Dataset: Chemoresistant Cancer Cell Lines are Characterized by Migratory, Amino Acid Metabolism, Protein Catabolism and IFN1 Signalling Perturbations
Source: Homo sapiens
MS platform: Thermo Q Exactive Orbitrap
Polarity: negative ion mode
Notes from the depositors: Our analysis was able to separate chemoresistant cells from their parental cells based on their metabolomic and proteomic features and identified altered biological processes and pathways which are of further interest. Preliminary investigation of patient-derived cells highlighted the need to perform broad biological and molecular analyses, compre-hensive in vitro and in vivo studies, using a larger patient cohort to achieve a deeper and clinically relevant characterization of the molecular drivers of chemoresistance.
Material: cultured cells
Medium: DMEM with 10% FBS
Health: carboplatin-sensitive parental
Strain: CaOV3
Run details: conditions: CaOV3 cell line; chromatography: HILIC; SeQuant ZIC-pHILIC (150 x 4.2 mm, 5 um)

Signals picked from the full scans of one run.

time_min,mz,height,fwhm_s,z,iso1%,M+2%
13.85,276.970,1.8e6,13,-,-,-
13.85,254.988,1.6e6,13,-,-,-
13.85,468.024,1.6e6,11,-,-,-
13.85,232.020,1.5e6,15,-,-,-
13.85,540.051,1.3e6,18,-,-,-
13.85,741.952,1.2e6,13,-,-,-
13.85,346.127,1.0e6,11,-,-,-
13.85,426.898,8.4e5,14,-,-,-
13.85,847.915,8.1e5,14,-,-,-
13.85,436.498,7.8e5,13,-,-,-
13.85,254.962,7.2e5,15,-,-,-
13.85,240.985,6.5e5,14,-,-,-
13.85,869.897,5.9e5,11,-,-,-
13.85,542.463,5.6e5,15,-,-,-
13.87,552.006,3.8e6,13,-,-,-
13.87,214.970,2.8e6,13,-,-,-
13.87,362.059,2.7e6,14,-,-,-
13.87,635.988,2.4e6,14,-,-,-
13.87,197.022,2.3e6,15,-,-,-
13.87,207.004,1.5e6,14,-,-,-
13.87,458.026,1.4e6,15,-,-,-
13.87,697.988,1.4e6,14,-,-,-
13.87,210.038,1.1e6,15,-,-,-
13.87,520.480,9.2e5,14,-,-,-
13.87,486.060,9.0e5,12,-,-,-
13.87,152.996,7.9e5,11,-,-,-
13.87,386.905,7.0e5,14,-,-,-
13.87,492.869,7.0e5,15,-,-,-
13.87,382.934,6.8e5,13,-,-,-
13.87,931.897,6.6e5,9,-,-,-
13.87,1059.843,5.8e5,14,-,-,-
13.88,530.024,4.9e6,14,-,-,-
13.88,592.023,1.9e6,15,1,21,-
13.88,573.987,1.6e6,14,-,-,-
13.88,531.471,8.3e5,15,-,-,-
13.88,975.860,8.1e5,13,-,-,-
13.88,509.489,7.8e5,15,-,-,-
13.88,230.019,6.1e5,15,-,-,-
13.88,909.914,6.0e5,9,-,-,-
13.90,614.005,1.9e6,15,1,17,-
13.90,478.489,1.8e6,16,-,-,-
13.90,657.970,1.8e6,14,-,-,-
13.90,369.121,1.7e6,16,-,-,-
13.90,232.980,1.4e6,12,-,-,-
13.90,320.934,1.3e6,15,-,-,-
13.90,825.933,9.2e5,15,-,-,-
13.90,425.506,7.2e5,16,-,-,-
13.90,274.800,6.7e5,56,-,-,-
13.90,1165.808,5.9e5,13,-,-,-
13.90,676.006,5.6e5,12,-,-,-
13.91,719.970,1.5e6,11,-,-,-
13.91,371.136,1.0e6,11,-,-,-
13.91,679.951,1.0e6,12,-,-,-
13.91,763.933,9.8e5,12,-,-,-
13.91,553.009,6.3e5,14,-,-,-
13.93,234.981,1.2e6,73,-,-,-
13.93,781.969,5.5e5,15,-,-,-
13.94,309.018,2.4e6,16,-,-,-
13.94,393.000,9.0e5,14,-,-,-
13.94,121.040,9.0e5,30,-,-,-
13.94,476.982,6.8e5,11,-,-,-
13.96,330.999,1.7e6,13,-,-,-
13.96,489.480,8.3e5,15,-,-,-
13.96,379.888,6.9e5,28,-,-,-
13.96,360.078,6.6e5,14,-,-,-
13.96,188.957,6.4e5,17,-,-,-
13.96,265.028,5.7e5,12,-,-,-
13.96,451.877,5.6e5,29,-,-,-
13.97,243.046,4.7e6,15,-,-,-
13.97,349.010,8.5e5,13,-,-,-
13.97,663.804,7.8e5,8,-,-,-
13.97,317.117,5.6e5,11,-,-,-
13.97,123.971,5.6e5,40,-,-,-
13.99,414.981,1.5e6,12,-,-,-
13.99,613.799,1.0e6,30,-,-,-
13.99,654.787,8.5e5,25,-,-,-
13.99,198.865,8.3e5,74,-,-,-
13.99,287.036,6.1e5,14,-,-,-
14.00,230.936,1.9e6,54,-,-,-
14.00,338.097,1.1e6,14,-,-,-
14.00,498.964,8.5e5,15,-,-,-
14.00,694.805,6.3e5,8,-,-,-
14.00,380.473,5.9e5,11,-,-,-
14.02,316.114,3.5e6,17,-,-,-
14.02,335.899,2.3e6,43,-,-,-
14.02,696.778,1.3e6,30,-,-,-
14.02,454.974,7.4e5,14,-,-,-
14.02,466.042,5.7e5,16,-,-,-
14.04,163.963,8.9e5,50,-,-,-
14.05,131.035,2.8e6,11,-,-,-
14.05,325.903,1.4e6,27,-,-,-
14.05,295.405,1.2e6,25,-,-,-
14.05,671.882,7.1e5,18,-,-,-
14.05,228.968,5.9e5,35,-,-,-
14.05,400.071,5.7e5,12,-,-,-
14.05,641.823,5.7e5,25,-,-,-
14.07,513.438,7.6e5,15,-,-,-
14.07,146.979,6.7e5,35,-,-,-
14.08,187.866,1.7e6,77,-,-,-
14.08,145.978,8.3e5,35,-,-,-
